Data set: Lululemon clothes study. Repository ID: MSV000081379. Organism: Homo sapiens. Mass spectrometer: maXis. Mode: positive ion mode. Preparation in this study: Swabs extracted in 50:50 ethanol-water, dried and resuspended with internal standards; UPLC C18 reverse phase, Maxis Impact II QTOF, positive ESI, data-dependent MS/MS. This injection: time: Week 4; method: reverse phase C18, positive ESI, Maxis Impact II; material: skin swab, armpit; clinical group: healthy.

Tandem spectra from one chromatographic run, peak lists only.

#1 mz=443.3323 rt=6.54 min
# m/z	norm. int. %
443.334	100
441.323	13
407.187	11
409.698	10
125.065	10
133.077	9
277.690	9
438.155	9
249.116	8
254.148	8
264.144	8
275.184	8
436.306	8
109.108	7
222.969	7
291.079	7
365.152	7
423.330	7
186.093	7
406.295	7
181.152	7
215.144	7
97.065	6
409.263	6
426.347	6
211.144	6
287.202	6
401.165	6
440.375	6
251.075	6
315.228	6
317.190	6
420.283	6
107.092	6
223.130	6
269.155	6

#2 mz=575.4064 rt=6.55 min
# m/z	norm. int. %
575.414	100
573.403	12
406.263	12
251.148	11
358.791	11
336.175	10
560.333	10
381.131	10
173.132	9
209.117	9
398.231	9
307.211	9
437.184	9
548.337	9
93.073	8
177.162	8
339.704	8
366.283	8
363.222	8
369.243	8
421.230	8
183.098	8
221.073	8
333.195	8
363.123	7
572.311	7
135.084	7
189.003	7
240.183	7
265.142	7
275.855	7
391.106	7
572.373	7
195.058	7
249.117	7
299.125	7

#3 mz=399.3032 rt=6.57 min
# m/z	norm. int. %
399.308	100
397.319	14
121.105	10
159.080	9
173.082	9
185.151	8
202.072	8
189.035	8
383.322	8
195.141	8
339.263	8
393.223	8
95.083	8
216.120	7
307.185	7
153.089	7
252.060	7
151.083	7
239.128	7
355.178	7
138.130	7
353.356	7
233.005	6
380.322	6
389.221	6
286.078	5
397.289	5
116.977	5
323.201	4
339.153	4
129.062	4
223.100	4
241.929	4
397.440	3

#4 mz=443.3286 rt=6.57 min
# m/z	norm. int. %
443.335	100
441.313	22
365.160	11
441.254	11
217.202	11
425.324	11
248.249	10
279.238	10
361.170	10
89.059	10
169.081	10
268.789	10
95.083	9
143.070	9
176.984	9
344.118	9
441.381	9
249.952	9
441.210	9
261.110	8
427.341	8
440.299	8
104.108	8
381.247	8
431.720	8
97.106	8
100.121	8
265.248	8
133.084	7
164.005	7
191.100	7
271.152	7
340.243	7
382.185	7
181.055	7
283.189	7

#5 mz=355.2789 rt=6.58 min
# m/z	norm. int. %
355.281	100
353.270	10
339.167	9
318.051	9
256.168	8
231.061	8
339.296	8
353.155	8
235.098	7
237.161	7
263.137	7
311.216	6
331.306	6
277.099	6
317.164	5
321.127	5
338.336	5
286.095	5
353.296	5

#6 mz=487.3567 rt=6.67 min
# m/z	norm. int. %
487.361	100
203.036	4
485.253	3
148.997	3
485.747	3
485.297	3
285.220	3
318.176	3
231.001	3
121.101	3
145.090	3
407.150	3
117.091	2
254.847	2
352.246	2
438.304	2
482.308	2
314.175	2
372.702	2
469.328	2
353.282	2
202.073	2
277.205	2
295.064	2
390.216	2
461.522	2
461.244	2
389.264	2
418.365	2
469.281	2
321.046	2
473.362	2
401.253	2
485.423	2
267.126	2
482.943	2

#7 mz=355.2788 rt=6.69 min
# m/z	norm. int. %
355.283	100
353.154	10
105.069	7
344.207	6
99.076	5
102.056	5
186.009	5
155.106	5
107.081	4
328.179	4
353.269	4
209.048	4
120.067	4
245.068	4
339.157	4
219.052	4
344.729	4
274.134	4
227.059	3
231.058	3
174.076	3
303.185	3
287.046	3
309.214	3
349.694	2

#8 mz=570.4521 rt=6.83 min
# m/z	norm. int. %
570.458	100
89.061	39
133.087	38
195.105	35
553.430	29
487.366	27
109.100	26
386.476	25
371.229	23
113.096	21
352.997	21
178.109	20
201.072	20
213.104	20
385.173	19
455.276	19
265.135	19
476.744	19
553.387	19
99.118	18
117.094	18
375.217	18
409.266	18
249.153	17
464.732	17
488.361	17
525.966	17
113.134	17
183.211	17
297.055	17
428.219	17
325.346	16
395.228	16
445.349	16
509.454	16
535.200	16

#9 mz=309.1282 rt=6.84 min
# m/z	norm. int. %
309.131	100
109.095	3
211.177	3
275.153	3
112.132	3
271.232	3
276.082	2
151.143	2
248.151	2
291.135	2
307.152	2
307.203	2
259.862	2
228.188	2
252.768	2
271.889	2
223.022	1
307.259	1
200.856	1
195.137	1
180.851	1

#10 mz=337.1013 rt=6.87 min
# m/z	norm. int. %
337.104	100
315.146	10
163.037	9
195.070	9
319.231	8
267.158	7
165.093	7
226.218	7
277.214	6
293.102	6
314.177	6
239.075	6
293.208	6
217.037	6
275.100	6
315.184	6
276.883	5
296.261	5
153.020	4
233.224	4
235.043	3

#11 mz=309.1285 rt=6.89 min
# m/z	norm. int. %
309.131	100
253.203	5
181.085	4
101.126	3
292.116	3
179.187	3
289.060	3
276.867	3
231.846	3
306.255	3
150.027	3
234.120	3
251.084	3
307.155	3
306.224	1

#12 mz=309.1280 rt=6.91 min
# m/z	norm. int. %
309.131	100
189.123	5
227.086	5
159.015	4
227.176	3
273.261	3
307.228	3
117.087	3
195.147	3
293.199	3
307.159	3
273.205	3
290.278	3
268.851	3
272.889	3
289.176	3
291.242	3
195.174	2
172.951	2
242.007	2
304.178	1

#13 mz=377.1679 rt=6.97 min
# m/z	norm. int. %
377.171	100
195.124	32
255.226	16
151.105	15
120.081	14
334.177	14
133.093	12
255.123	11
375.249	11
176.984	10
303.175	9
109.100	8
267.201	8
334.308	8
375.283	8
101.082	7
263.090	7
203.059	7
374.828	6

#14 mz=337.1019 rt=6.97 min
# m/z	norm. int. %
337.104	100
159.998	19
174.982	19
182.191	19
194.971	19
195.088	17
319.168	15
335.259	15
291.188	11
205.065	10

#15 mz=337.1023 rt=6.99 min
# m/z	norm. int. %
337.106	100
317.211	14
123.046	13
137.135	11
300.884	11
223.085	10
211.147	9
277.143	9
285.187	9
319.198	9
240.245	9
193.118	8
335.223	8
307.187	7
151.147	7
257.090	7
275.118	6
267.163	6
283.139	6
310.877	6
300.208	5
335.183	3

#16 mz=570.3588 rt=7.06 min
# m/z	norm. int. %
567.889	100
355.205	82
461.272	78
383.288	76
333.177	69
450.090	69
567.846	69
327.195	67
141.166	64
179.113	64
241.240	64
282.175	64
513.125	64
554.463	64
188.103	62
227.179	62
260.107	62
568.392	62
210.120	60
276.169	60
89.061	58
133.088	58
137.098	58
177.056	58
355.295	58
521.223	58
329.306	56
349.169	56
384.291	56
392.198	56
487.272	56
559.388	56
166.091	51
377.230	51
468.794	51

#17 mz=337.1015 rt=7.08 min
# m/z	norm. int. %
337.103	100
101.060	11
310.104	10
335.265	10
293.144	9
335.195	9
227.187	8
157.982	8
311.093	8
319.086	8
205.013	7
316.895	7
321.242	7
149.920	7
320.129	6
243.238	6
335.206	6
237.173	5
277.139	5
295.861	5
269.187	5

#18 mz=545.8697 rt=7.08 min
# m/z	norm. int. %
133.086	100
375.205	83
337.109	80
402.190	72
333.192	67
117.094	63
177.110	63
283.172	57
221.141	56
330.314	56
318.229	54
377.218	54
540.973	52
117.055	50
323.673	50
451.260	50
251.077	48
259.041	48
399.284	48
537.030	48
537.842	48
89.059	46
145.099	46
166.085	46
309.217	46
399.220	46
95.104	44
219.096	44
227.121	44

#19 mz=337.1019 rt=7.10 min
# m/z	norm. int. %
337.105	100
180.126	22
263.128	18
335.255	14
151.970	14
163.149	14
166.972	12
276.085	12
319.289	12
183.097	11
255.126	11
309.224	10
321.267	9
237.109	8
291.211	6
303.945	4
137.007	3

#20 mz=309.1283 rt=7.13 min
# m/z	norm. int. %
309.131	100
219.866	4
275.270	4
241.304	3
97.098	3
174.986	3
214.114	3
272.877	2
236.870	2
274.097	2
291.248	2
273.880	1
307.343	1
277.308	1
156.815	1

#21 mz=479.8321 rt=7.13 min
# m/z	norm. int. %
89.059	100
166.090	56
133.086	51
373.198	50
463.267	49
471.338	49
205.081	47
177.109	45
144.078	41
471.816	40
197.012	39
199.092	38
308.234	38
110.917	37
466.317	36
87.045	35
221.135	35
241.259	35
185.021	34
127.131	32
178.111	32
373.223	32
175.097	31
260.090	31
373.706	31
457.313	31
188.097	30
239.143	30
470.295	30
378.243	29
471.379	29

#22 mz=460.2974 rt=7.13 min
# m/z	norm. int. %
460.298	100
457.355	18
133.085	14
177.111	14
85.090	10
448.025	10
164.100	10
150.992	10
148.104	9
189.175	9
440.378	9
191.103	9
232.127	9
97.102	8
458.347	8
229.085	8
457.807	8
334.314	8
173.077	8
197.224	8
265.144	8
351.194	8
392.252	8
449.759	8
215.056	7
337.665	7
405.788	7
286.971	7
289.162	7
378.222	7
338.152	7

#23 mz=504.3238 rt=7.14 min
# m/z	norm. int. %
501.379	100
504.321	100
502.381	98
435.157	46
265.134	44
328.146	44
337.278	42
493.330	37
386.209	33
468.383	32
471.349	32
485.119	32
494.746	32
419.359	31
443.308	31
486.296	31
501.814	31
458.357	30
483.191	30
185.051	28
377.221	28
465.328	28
502.326	28
131.070	27
197.224	27
246.138	26
345.983	26
444.030	25

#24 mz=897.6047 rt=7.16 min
# m/z	norm. int. %
897.609	100
894.665	6
457.254	5
330.245	4
893.655	4
369.300	4
269.151	4
323.126	4
430.695	4
895.428	4
133.089	4
384.161	4
213.086	4
614.188	4
313.275	3
437.171	3
597.911	3
876.652	3
892.210	3
612.338	3
806.543	3
894.606	3
253.057	3
345.109	3
355.189	3
692.927	3
496.294	3
515.604	3
603.334	3
677.036	3
778.568	3
540.349	3
819.524	3
179.115	3
266.121	3
390.200	3

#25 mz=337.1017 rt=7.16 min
# m/z	norm. int. %
337.103	100
311.198	13
169.086	10
215.094	10
329.204	10
335.142	10
302.180	9
303.345	9
247.030	8
241.106	8
255.149	8
147.109	6
135.118	6
290.956	5
277.222	3

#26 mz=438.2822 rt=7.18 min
# m/z	norm. int. %
435.802	100
435.771	92
284.175	90
87.046	85
111.118	82
332.275	77
221.138	75
329.310	75
351.192	75
239.153	72
329.694	70
419.238	68
171.052	65
175.097	65
177.111	65
280.121	65
285.230	65
313.201	65
99.114	62
289.202	62
340.276	62
377.218	62
167.142	60
427.296	60
436.276	60
436.421	60
376.205	58
429.295	58
133.082	55
279.088	55
378.193	55
232.122	52
397.190	52

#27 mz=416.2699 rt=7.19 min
# m/z	norm. int. %
416.275	100
327.201	32
133.089	23
414.327	22
285.274	21
172.943	16
414.425	15
228.113	14
125.133	14
410.189	14
197.227	13
387.212	13
396.423	13
414.272	13
177.098	13
277.092	12
342.259	12
352.208	12
397.188	11
208.944	10
309.123	10
322.099	10
339.289	10
269.135	9
291.214	9
311.216	9

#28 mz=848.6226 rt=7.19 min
# m/z	norm. int. %
848.628	100
515.258	80
133.086	59
177.110	44
223.094	22
469.294	22
251.226	22
459.312	22
117.091	21
241.249	21
466.235	21
175.097	20
229.095	20
806.503	20
846.544	20
177.132	20
524.414	20
239.146	19
309.167	19
427.222	19
451.260	19
831.562	19
299.195	18
211.163	18
267.159	18
315.217	18
321.224	18
451.958	18
338.109	17
809.022	17
89.063	16
215.088	16
219.123	16
389.233	16
447.103	16
475.092	16

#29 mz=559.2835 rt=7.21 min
# m/z	norm. int. %
559.285	100
439.340	9
455.328	7
302.211	6
298.167	6
183.094	5
499.328	5
208.935	5
427.361	5
177.042	5
362.246	5
479.388	5
326.161	5
456.342	5
391.278	4
411.323	4
431.711	4
205.158	4
233.124	4
184.069	4
480.380	4
523.355	4
556.333	4
278.184	4
297.119	4
367.194	4
455.194	4
556.037	4
141.090	3
175.121	3
440.315	3
556.474	3
173.118	3
225.073	3
237.216	3
440.344	3

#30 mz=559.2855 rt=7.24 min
# m/z	norm. int. %
559.290	100
439.344	21
116.117	17
107.085	17
479.325	15
247.167	14
345.172	14
356.200	14
213.040	12
121.101	12
177.114	12
355.200	12
449.283	11
500.486	11
291.146	11
311.238	11
544.407	11
555.869	11
318.204	10
357.129	10
545.030	10
187.140	10
480.398	10
261.094	9
479.404	9
483.349	9
497.364	9
345.198	9
322.099	8
385.146	8
521.440	8
305.158	7
411.299	7
435.207	7
540.330	7
402.222	7

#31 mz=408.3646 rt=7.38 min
# m/z	norm. int. %
391.343	100
195.123	30
392.346	28
107.072	16
196.127	8
133.086	7
393.346	7
89.060	5
134.095	5
173.161	5
391.270	5
195.194	5
229.098	5
177.106	5
326.209	4
85.068	4
348.329	4
390.138	4
219.138	4
178.116	4
258.824	4
85.101	4
408.363	4
264.989	3
285.274	3
392.411	3
97.093	3
201.024	3
219.864	3
393.216	3
99.116	3
211.135	3
90.062	3
213.093	3
247.040	3
391.414	3

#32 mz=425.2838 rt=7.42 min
# m/z	norm. int. %
425.286	100
123.115	25
111.116	23
175.150	22
157.117	20
324.327	18
333.282	18
348.317	18
206.201	17
412.302	15
230.091	14
281.062	14
308.196	14
404.975	14
421.778	14
277.199	12
423.313	11
406.355	10
423.215	8
192.828	5

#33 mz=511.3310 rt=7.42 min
# m/z	norm. int. %
89.060	100
177.112	81
83.087	77
486.362	77
500.843	74
501.359	72
508.902	72
453.340	68
325.274	66
409.069	66
427.342	66
97.096	62
101.102	62
133.088	62
313.272	62
509.364	62
127.147	60
211.251	60
395.216	60
125.131	57
175.153	57
276.159	57
309.106	57
487.936	57
491.104	57
185.151	55
195.124	55
477.161	55
500.330	55
112.122	53
265.067	53
377.226	53
455.344	53

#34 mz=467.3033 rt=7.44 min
# m/z	norm. int. %
467.307	100
89.059	24
141.161	20
177.116	20
465.296	18
449.391	16
351.192	14
253.177	13
391.351	13
465.325	13
83.109	13
243.204	12
256.267	12
384.208	12
188.100	12
85.101	12
197.051	12
210.132	11
265.219	11
359.236	11
464.806	11
97.108	11
114.136	11
337.757	11
456.317	11
347.266	10
351.700	10
125.096	10
189.038	10
305.155	10
439.251	10
327.198	10
347.170	10
457.339	9
133.083	9

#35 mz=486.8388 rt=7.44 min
# m/z	norm. int. %
117.091	100
255.268	74
377.227	60
135.104	57
359.254	57
478.837	57
298.680	55
89.058	52
210.114	52
133.084	49
141.161	49
177.111	49
169.198	48
419.254	48
426.852	48
233.063	46
112.122	43
297.226	43
439.798	43
445.273	43
478.331	43
90.060	42
471.310	42
363.236	40
463.252	40
177.093	38
475.288	38
351.704	37

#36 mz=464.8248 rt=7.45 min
# m/z	norm. int. %
456.312	100
89.062	88
456.807	84
352.204	75
349.720	74
133.088	72
188.103	70
174.076	68
377.209	65
97.088	61
299.262	58
462.481	58
241.075	56
328.197	56
462.250	54
151.097	53
210.114	53
359.250	53
375.201	53
212.247	51
276.169	51
177.113	49
93.053	47
343.325	47
399.217	47
417.278	47
437.275	47
351.196	46
392.994	46
442.332	46

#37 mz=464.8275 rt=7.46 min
# m/z	norm. int. %
133.086	100
188.096	83
299.292	66
383.317	66
333.187	64
89.059	63
307.176	58
352.713	51
375.194	51
261.132	49
97.066	47
210.114	46
232.116	46
351.695	46
175.097	43
290.189	43
352.141	43
351.215	42
211.239	41
456.347	41
97.100	39
177.109	39
113.132	38
161.136	38
262.873	38
326.118	38
378.216	38
125.091	37
155.178	37
289.169	37
456.806	37

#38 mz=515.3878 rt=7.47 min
# m/z	norm. int. %
515.391	100
457.283	9
301.167	7
513.396	7
192.977	6
513.367	6
231.122	5
339.109	5
512.453	5
513.307	5
441.324	4
475.401	4
512.232	4
111.070	4
435.374	4
455.305	4
473.198	4
352.358	3
409.307	3
431.261	3
481.036	3
294.855	3
486.314	2
513.720	2

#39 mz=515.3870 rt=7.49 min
# m/z	norm. int. %
515.392	100
512.895	9
435.372	9
94.074	7
513.666	7
239.141	7
513.357	7
227.125	6
233.079	6
305.339	6
355.250	6
397.277	6
505.193	6
165.066	6
307.109	6
347.147	6
233.024	5
455.280	5
470.261	5
513.319	5
232.137	5
337.275	5
385.267	5
438.262	5
139.047	5
178.122	5
189.003	5
369.292	5

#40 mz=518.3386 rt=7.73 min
# m/z	norm. int. %
518.340	100
516.397	56
515.399	41
166.086	34
245.132	32
483.383	30
125.098	28
295.996	28
510.116	28
259.135	27
111.114	26
159.105	26
314.278	25
455.310	25
178.125	24
313.268	24
293.043	23
315.118	23
516.364	23
515.153	22
139.143	22
177.117	22
189.115	22
337.279	22
441.316	22
305.256	21
418.032	21
287.154	20
472.951	20
392.008	19
